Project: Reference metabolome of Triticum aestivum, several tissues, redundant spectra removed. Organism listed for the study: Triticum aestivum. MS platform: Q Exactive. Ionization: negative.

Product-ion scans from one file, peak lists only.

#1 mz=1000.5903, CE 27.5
mz	intensity
78.959	11
152.996	22
227.033	2
279.233	100
280.236	3
507.273	63
508.279	2

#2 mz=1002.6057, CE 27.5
mz	intensity
78.959	10
152.996	21
255.233	100
483.273	57

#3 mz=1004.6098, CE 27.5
mz	intensity
78.959	19
152.996	5
154.028	5
210.054	9
228.065	2
255.233	8
256.237	5
279.233	100
280.236	3
483.273	3
484.276	4
485.280	2
490.294	57
491.298	3

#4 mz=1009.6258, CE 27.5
mz	intensity
78.959	20
152.996	2
154.027	5
210.054	9
228.065	2
279.233	100
280.236	3
490.294	62
491.296	2

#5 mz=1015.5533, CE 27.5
mz	intensity
78.959	18
152.996	35
227.033	3
279.233	100
280.236	3
507.273	67
508.279	2

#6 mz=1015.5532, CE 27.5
mz	intensity
78.959	10
152.996	20
227.033	2
279.233	100
280.236	3
507.273	59

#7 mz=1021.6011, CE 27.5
mz	intensity
99.926	14
116.929	100
117.929	2

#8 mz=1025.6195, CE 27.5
mz	intensity
78.959	13
152.996	27
227.033	2
255.233	8
281.249	100
282.252	2
480.311	4
509.289	67
510.293	3

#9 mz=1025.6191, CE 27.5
mz	intensity
78.959	14
152.996	29
227.033	3
281.249	100
282.252	3
509.289	68
510.291	2

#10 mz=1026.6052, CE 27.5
mz	intensity
78.959	13
152.996	27
227.033	3
279.233	100
280.236	2
507.273	71
508.277	2

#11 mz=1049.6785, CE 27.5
mz	intensity
78.959	4
255.233	100
256.236	2
480.310	47
554.347	4

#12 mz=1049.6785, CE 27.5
mz	intensity
78.959	12
152.996	3
168.043	3
224.069	9
255.233	100
480.310	62
554.347	4

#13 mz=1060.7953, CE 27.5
mz	intensity
78.959	4
279.233	100
766.540	26

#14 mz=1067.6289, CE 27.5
mz	intensity
92.117	4
238.239	2
279.232	4
428.252	2
454.179	2
480.703	2
551.300	100
689.737	2
997.782	2

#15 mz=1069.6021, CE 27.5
mz	intensity
78.959	20
152.996	3
168.043	5
224.069	10
242.080	3
253.218	16
277.217	100
278.221	2
478.295	6
502.294	85
503.298	3
552.288	2

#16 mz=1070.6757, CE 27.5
mz	intensity
78.959	12
152.996	3
168.043	3
224.069	9
255.233	100
279.233	5
480.310	58
554.347	4

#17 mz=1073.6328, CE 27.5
mz	intensity
78.959	5
279.233	100
280.237	3
504.310	51
505.313	2
554.303	4

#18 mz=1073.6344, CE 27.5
mz	intensity
78.959	15
152.995	2
168.043	4
224.070	10
279.233	100
280.237	2
504.310	67
505.315	2
554.301	4

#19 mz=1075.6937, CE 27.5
mz	intensity
78.959	11
152.996	3
168.043	4
224.069	6
242.079	3
255.233	70
281.249	100
282.252	7
480.310	44
506.325	49
507.329	4
554.344	2
580.363	3

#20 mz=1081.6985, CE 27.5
mz	intensity
78.959	10
152.996	2
168.043	3
224.069	8
283.264	100
284.268	2
508.341	63
558.334	4

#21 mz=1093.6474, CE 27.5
mz	intensity
78.959	19
152.996	4
168.043	5
224.069	12
242.080	2
277.217	100
278.220	2
502.294	85
576.331	3

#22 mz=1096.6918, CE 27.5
mz	intensity
78.959	12
152.996	3
168.043	3
224.069	9
279.233	7
281.249	100
282.252	2
506.325	59
580.361	3

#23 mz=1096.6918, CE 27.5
mz	intensity
78.959	4
242.080	2
279.233	3
281.249	100
282.252	3
506.325	48
580.362	3

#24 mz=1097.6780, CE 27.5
mz	intensity
78.959	4
242.080	2
279.233	100
504.310	54
578.347	3

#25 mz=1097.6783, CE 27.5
mz	intensity
78.959	15
152.996	3
168.043	4
224.070	9
242.080	2
279.233	100
280.236	2
504.310	70
578.346	3

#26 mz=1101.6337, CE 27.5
mz	intensity
78.959	11
110.985	10
167.011	9
185.022	3
279.233	100
280.236	3
447.252	49
448.256	2

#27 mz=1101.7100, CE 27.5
mz	intensity
78.959	13
152.996	3
168.043	3
224.069	9
242.080	2
281.249	100
282.252	2
506.325	69
580.363	4

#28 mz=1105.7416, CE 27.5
mz	intensity
78.959	12
152.996	3
168.043	4
224.069	9
283.264	100
508.341	68
582.379	4

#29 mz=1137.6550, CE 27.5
mz	intensity
78.959	12
152.996	29
227.033	3
255.233	100
483.273	69

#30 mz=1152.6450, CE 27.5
mz	intensity
96.970	9
152.996	28
171.006	34
402.242	5
476.279	100
477.282	3

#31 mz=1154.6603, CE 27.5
mz	intensity
140.012	6
152.996	2
196.038	9
214.049	2
279.233	100
280.236	3
476.279	61
477.280	2

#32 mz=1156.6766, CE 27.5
mz	intensity
96.969	9
152.996	30
171.006	34
404.258	6
478.294	100
479.296	2

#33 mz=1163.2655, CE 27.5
mz	intensity
117.034	2
283.060	3
295.062	3
296.069	3
297.077	21
309.077	2
311.055	3
323.055	4
325.072	9
328.059	4
335.057	2
337.073	4
353.067	39
365.067	5
383.078	30
395.076	3
413.088	5
425.088	4
443.098	10
473.109	9
503.120	3
563.141	100
564.143	4

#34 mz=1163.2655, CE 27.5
mz	intensity
117.034	2
283.060	3
295.062	3
296.069	3
297.077	21
309.077	2
311.055	3
323.055	4
325.072	9
328.059	4
335.057	2
337.073	4
353.067	39
365.067	5
383.078	30
395.076	3
413.088	5
425.088	4
443.098	10
473.109	9
503.120	3
563.141	100
564.143	4

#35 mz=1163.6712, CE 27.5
mz	intensity
152.996	30
227.033	3
255.233	100
256.236	2
281.249	23
483.273	60
509.288	11

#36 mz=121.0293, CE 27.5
mz	intensity
57.437	1
76.216	1
82.747	1
89.128	1
91.506	1
92.651	2
93.034	2
103.173	1
106.124	1
121.029	100

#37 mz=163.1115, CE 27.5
mz	intensity
52.610	23
67.551	23
95.676	26
163.113	100

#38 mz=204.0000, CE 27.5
mz	intensity
59.014	18
60.017	3
61.988	100

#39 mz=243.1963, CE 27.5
mz	intensity
59.014	100
243.196	36

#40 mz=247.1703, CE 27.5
mz	intensity
59.014	1
231.138	1
247.170	100

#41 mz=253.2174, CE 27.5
mz	intensity
59.014	8
193.072	1
253.217	100

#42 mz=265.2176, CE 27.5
mz	intensity
59.014	1
265.217	100

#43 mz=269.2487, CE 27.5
mz	intensity
59.014	1
88.987	1
89.024	1
99.926	1
116.928	1
158.939	1
269.249	100

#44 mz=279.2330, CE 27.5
mz	intensity
59.014	1
279.233	100

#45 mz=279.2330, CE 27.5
mz	intensity
158.809	1
255.833	1
279.233	100

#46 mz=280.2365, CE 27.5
mz	intensity
89.061	1
149.835	1
280.236	100

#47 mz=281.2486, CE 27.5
mz	intensity
273.073	1
281.249	100

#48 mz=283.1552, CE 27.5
mz	intensity
59.014	100

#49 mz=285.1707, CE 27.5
mz	intensity
59.014	100

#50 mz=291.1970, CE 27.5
mz	intensity
73.029	65
291.197	100

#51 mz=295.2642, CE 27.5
mz	intensity
59.014	1
280.109	1
295.264	100
